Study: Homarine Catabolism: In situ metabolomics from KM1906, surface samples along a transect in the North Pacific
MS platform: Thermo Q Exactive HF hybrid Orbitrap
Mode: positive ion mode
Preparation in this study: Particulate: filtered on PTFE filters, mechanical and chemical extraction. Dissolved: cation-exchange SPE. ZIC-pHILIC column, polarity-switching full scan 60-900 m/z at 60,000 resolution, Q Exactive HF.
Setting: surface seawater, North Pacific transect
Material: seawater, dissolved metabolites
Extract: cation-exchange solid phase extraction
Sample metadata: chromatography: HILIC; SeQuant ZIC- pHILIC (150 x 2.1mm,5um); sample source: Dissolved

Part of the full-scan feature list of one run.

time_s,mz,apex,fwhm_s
748,176.067,2.4e4,12
748,570.147,2.3e4,11
748,252.046,2.1e4,7
748,136.112,1.9e4,28
748,227.081,1.8e4,9
748,242.025,1.5e4,13
749,588.234,7.3e4,10
749,434.137,5.6e4,19
749,726.347,5.3e4,10
749,400.221,5.2e4,14
749,260.055,5.1e4,13
749,337.153,4.6e4,14
749,375.139,4.4e4,15
749,333.039,3.1e4,12
749,202.032,2.8e4,15
749,460.125,2.7e4,18
749,520.176,2.6e4,11
749,392.116,2.5e4,12
749,495.116,2.4e4,8
749,146.092,1.9e4,29
749,537.145,1.9e4,11
749,144.081,1.6e4,22
749,216.159,1.6e4,18
749,383.010,1.6e4,7
749,226.047,1.6e4,18
749,447.347,1.6e4,7
749,369.135,1.5e4,36
749,476.165,1.5e4,5
750,374.195,5.3e4,14
750,455.123,2.7e4,18
750,649.108,2.5e4,20
750,815.284,1.9e4,12
750,629.092,1.8e4,21
750,499.185,1.8e4,8
750,673.096,1.6e4,10
751,224.014,2.3e4,16
751,208.049,2.0e4,10
751,527.187,1.8e4,9
751,117.103,1.6e4,17
751,212.165,1.5e4,12
752,60.058,5.5e4,10
752,63.064,3.3e4,125
752,315.301,2.7e4,14
752,416.373,2.0e4,101
752,314.147,1.7e4,5
752,204.979,1.7e4,7
752,99.067,1.5e4,8
752,172.097,1.5e4,18
752,101.079,1.5e4,16
752,105.070,1.5e4,21
753,544.214,6.2e4,13
753,268.250,3.2e4,127
753,138.091,1.6e4,18
754,228.997,4.9e4,18
754,548.165,2.0e4,11
754,202.144,1.8e4,12
754,280.003,1.5e4,9
754,250.128,1.5e4,13
754,154.086,1.4e4,11
755,593.133,3.3e4,12
755,477.104,2.5e4,19
755,92.071,2.5e4,39
755,111.117,2.0e4,5
755,273.986,1.6e4,11
755,170.154,1.5e4,14
756,96.053,1.8e4,23
756,185.154,1.7e4,27
756,572.911,1.6e4,7
756,136.076,1.5e4,29
756,164.981,1.5e4,9
757,483.110,5.8e4,22
757,190.057,5.1e4,15
757,172.024,4.1e4,12
757,215.988,2.8e4,10
757,127.087,2.2e4,110
757,293.030,2.0e4,12
757,232.968,1.8e4,16
757,218.990,1.6e4,5
757,139.050,1.5e4,36
758,258.021,3.3e4,11
758,278.969,2.6e4,11
758,236.039,2.4e4,12
758,246.099,1.5e4,6
759,141.074,1.6e4,9
759,169.086,1.5e4,33
760,95.019,2.0e4,75
762,183.040,1.9e4,21
762,120.081,1.5e4,6
762,174.113,1.6e4,28
763,353.906,2.4e4,52
764,136.950,2.8e4,94
764,316.955,2.1e4,42
764,178.123,1.9e4,59
764,124.041,1.5e4,27
765,416.847,3.3e4,26
765,375.887,2.0e4,30
766,77.039,3.0e4,51
766,574.853,1.8e4,78
766,358.201,1.7e4,25
766,278.995,1.6e4,34
766,139.075,1.5e4,52
767,378.862,5.2e4,48
767,480.862,2.0e4,48
767,360.852,1.6e4,45
767,166.064,1.6e4,44
768,275.928,3.5e4,47
768,279.903,3.3e4,42
768,460.855,2.0e4,84
768,300.977,1.8e4,70
769,452.881,2.2e4,65
769,358.877,2.0e4,56
769,227.201,1.9e4,37
769,197.154,1.6e4,16
771,274.910,2.8e4,46
771,208.934,1.5e4,44
772,315.921,3.3e4,68
772,556.842,2.5e4,29
772,322.867,2.0e4,51
772,476.891,1.9e4,97
772,380.859,1.9e4,39
772,318.896,1.6e4,19
775,338.870,3.8e4,46
775,227.278,1.6e4,27
776,101.079,1.9e4,53
776,125.082,1.8e4,140
776,404.859,1.5e4,25
777,107.061,3.2e4,9
777,132.077,1.5e4,21
778,120.056,4.7e4,20
778,85.051,4.5e4,13
778,106.065,2.2e4,12
778,86.097,2.1e4,25
778,73.040,2.1e4,25
778,136.062,2.0e4,22
778,124.051,1.8e4,67
778,298.909,1.7e4,17
778,188.128,1.6e4,30
779,96.056,5.8e4,16
779,274.894,2.3e4,64
779,97.051,2.2e4,9
779,70.041,2.2e4,18
779,120.972,2.2e4,95
779,261.143,2.0e4,14
779,158.118,1.9e4,14
779,129.957,1.8e4,89
779,215.164,1.8e4,9
779,105.070,1.8e4,16
779,210.196,1.6e4,29
779,186.952,1.6e4,23
779,333.056,1.5e4,21
779,314.886,1.5e4,22
780,69.045,3.4e4,23
780,357.880,2.2e4,36
780,438.829,2.1e4,54
780,84.045,1.7e4,30
780,300.928,1.6e4,6
780,115.050,1.6e4,19
780,141.074,1.5e4,9
781,144.081,2.3e4,30
781,106.972,2.1e4,60
781,252.046,2.0e4,40
781,369.135,1.9e4,34
781,296.918,1.8e4,28
781,108.045,1.8e4,15
781,240.918,6.1e4,75
781,77.039,4.1e4,32
781,353.936,2.0e4,86
781,198.149,1.7e4,81
781,155.118,1.5e4,17
781,129.091,1.5e4,13
782,314.147,2.0e4,46
782,136.076,1.7e4,22
782,375.117,1.6e4,7
782,252.144,1.6e4,11
783,162.929,7.2e4,95
783,60.058,5.7e4,154
783,93.070,1.7e4,58
783,127.112,1.6e4,30
783,117.139,1.5e4,6
783,334.090,1.4e4,49
784,402.885,4.5e4,49
784,111.117,2.0e4,41
784,272.143,2.0e4,62
784,89.060,1.9e4,164
784,436.342,1.8e4,13
784,185.117,1.8e4,67
784,150.091,1.6e4,28
784,182.027,1.6e4,14
784,96.053,1.5e4,16
784,219.936,1.5e4,6
785,479.864,2.8e4,84
785,234.134,1.7e4,90
785,172.097,1.6e4,31
786,477.869,2.0e4,89
786,299.943,1.9e4,59
786,357.099,1.7e4,110
786,142.996,1.7e4,85
786,120.081,1.6e4,22
787,66.035,1.8e4,50
787,153.127,1.6e4,37
788,153.077,1.7e4,70
788,435.951,1.7e4,17
788,124.040,1.5e4,22
789,93.045,2.2e4,46
789,129.077,2.0e4,162
789,162.984,2.0e4,103
789,191.988,1.9e4,11
789,384.403,1.7e4,124
789,620.780,1.7e4,48
789,164.930,1.4e4,27
790,71.050,1.8e4,14
790,209.154,1.6e4,23
791,140.959,6.7e4,71
791,112.095,2.0e4,145
791,108.045,1.8e4,14
791,340.348,1.6e4,23
792,186.953,1.6e4,21
792,140.107,1.5e4,34
792,175.054,1.5e4,17
793,473.897,2.6e4,64
793,268.893,2.5e4,66
793,198.965,2.1e4,15
793,227.277,1.5e4,4
794,122.007,2.9e4,98
794,126.092,1.6e4,36
795,181.011,2.9e4,27
795,130.065,1.8e4,185
796,323.910,1.8e4,57
796,115.050,1.7e4,16
796,358.201,1.6e4,38
797,185.154,1.6e4,56
798,78.956,3.0e4,98
798,75.094,2.0e4,224
798,170.154,1.8e4,92
798,230.248,1.7e4,133
798,261.144,1.7e4,38
798,155.118,1.5e4,14
798,88.022,1.5e4,30
799,215.164,2.3e4,13
799,383.877,2.2e4,95
799,212.165,1.5e4,24
800,96.958,4.9e4,91
800,397.916,4.8e4,71
800,596.878,1.6e4,36
801,457.880,2.5e4,92
801,102.067,1.7e4,107
802,200.982,4.4e4,22
803,131.118,6.4e4,166
803,329.280,1.6e4,38
804,401.887,6.2e4,89
804,340.349,1.7e4,15
804,213.278,1.5e4,12
805,222.964,4.2e4,20
805,227.280,2.0e4,25
805,246.965,1.8e4,17
805,195.088,1.7e4,82
805,117.139,1.5e4,10
806,393.958,1.8e4,67
806,156.077,1.6e4,50
806,133.134,1.5e4,46
807,504.862,1.9e4,41
807,284.295,1.5e4,46
808,382.877,6.8e4,92
808,304.900,3.5e4,82
808,362.929,2.1e4,45
808,109.076,1.8e4,18
808,471.935,1.5e4,7
809,422.870,4.5e4,89
809,256.165,1.5e4,54
809,364.867,1.5e4,43
810,244.947,2.3e4,18
810,435.951,1.8e4,50
810,314.147,1.5e4,24
811,203.956,4.8e4,95
811,77.039,2.9e4,9
811,321.914,2.3e4,78
812,218.009,1.9e4,19
812,404.859,1.7e4,31
812,506.853,1.5e4,24
813,399.891,6.1e4,95
813,210.197,1.6e4,20
813,107.061,1.6e4,15
814,76.076,2.2e4,34
814,344.892,2.1e4,50
814,368.098,1.5e4,10
814,596.879,2.0e4,36
814,202.933,1.9e4,29
816,381.880,2.1e4,89
816,369.135,1.8e4,20
816,129.091,1.5e4,42
817,77.039,3.3e4,18
817,582.839,2.1e4,60
817,174.113,2.0e4,64
818,482.837,2.3e4,91
818,360.180,1.6e4,45
818,124.041,1.6e4,12
818,136.112,1.6e4,25
819,395.920,4.5e4,60
819,93.070,1.5e4,34
820,318.939,4.3e4,40
820,392.960,3.1e4,25
820,244.933,2.5e4,32
820,357.973,1.7e4,6
820,553.871,1.5e4,16
821,398.913,2.7e4,95
821,179.064,1.7e4,125
821,71.050,1.6e4,32
821,155.118,1.5e4,13
823,440.906,2.0e4,88
823,186.944,2.0e4,89
823,318.028,1.7e4,33
823,304.175,1.5e4,12
824,518.902,1.7e4,59
824,678.827,1.6e4,14
825,100.040,1.5e4,38
825,321.967,1.5e4,18
825,139.050,1.5e4,17
827,469.938,6.6e4,88
827,502.881,1.9e4,70
827,547.916,1.7e4,47
827,468.942,1.5e4,21
828,390.964,2.7e4,82
828,656.845,1.6e4,27
829,470.939,3.6e4,17
829,313.984,3.0e4,24
829,157.029,2.9e4,108
829,456.883,2.7e4,48
829,364.028,2.4e4,15
829,524.904,2.3e4,17
829,500.890,2.3e4,50
829,504.862,2.1e4,29
829,286.957,2.0e4,16
829,309.973,2.0e4,14
829,602.882,1.9e4,17
829,522.873,1.8e4,30
829,495.935,1.4e4,6
830,268.947,4.8e4,18
830,578.868,2.0e4,62
830,542.915,1.8e4,13
831,270.041,2.1e4,12
831,354.051,1.5e4,12
832,276.921,1.5e4,19
833,308.939,1.9e4,20
833,151.097,1.6e4,74
833,123.081,1.5e4,8
834,97.051,1.8e4,37
834,153.127,1.8e4,59
834,241.004,1.7e4,30
835,85.051,4.2e4,13
835,96.056,4.1e4,18
835,600.849,1.8e4,64
835,288.995,1.5e4,14
835,274.894,1.5e4,17
836,220.925,3.6e4,57
836,69.045,3.5e4,16
836,159.022,1.7e4,11
836,130.061,1.6e4,40
837,120.056,4.1e4,21
837,141.051,3.5e4,110
837,144.081,2.2e4,18
837,73.040,2.0e4,99
837,136.062,1.9e4,40
837,369.135,1.7e4,29
837,195.122,1.7e4,103
838,125.038,2.7e4,104
838,115.087,1.4e4,14
839,70.041,1.7e4,18
839,84.045,1.6e4,16
839,133.134,1.5e4,13
841,314.147,1.6e4,7
841,553.871,1.6e4,9
842,142.948,4.0e4,49
842,522.873,2.1e4,12
842,246.099,1.8e4,83
842,678.827,1.7e4,7
842,421.875,1.5e4,16
843,182.027,1.6e4,20
844,208.935,1.6e4,22
844,210.196,2.0e4,42
844,113.046,1.7e4,18
844,228.105,1.6e4,33
845,134.967,4.5e4,12
845,164.930,2.6e4,23
845,452.881,1.5e4,8
846,156.949,4.5e4,8
846,109.076,2.0e4,9
846,178.123,1.8e4,68
846,232.985,1.7e4,7
846,214.905,1.6e4,22
847,227.280,1.7e4,57
847,304.175,1.5e4,8
848,378.905,4.5e4,17
848,300.928,3.7e4,12
848,520.837,2.1e4,6
848,270.885,1.6e4,8
848,101.079,1.5e4,32
848,150.091,1.4e4,41
849,420.877,4.6e4,8
849,576.832,3.0e4,8
849,357.973,1.7e4,9
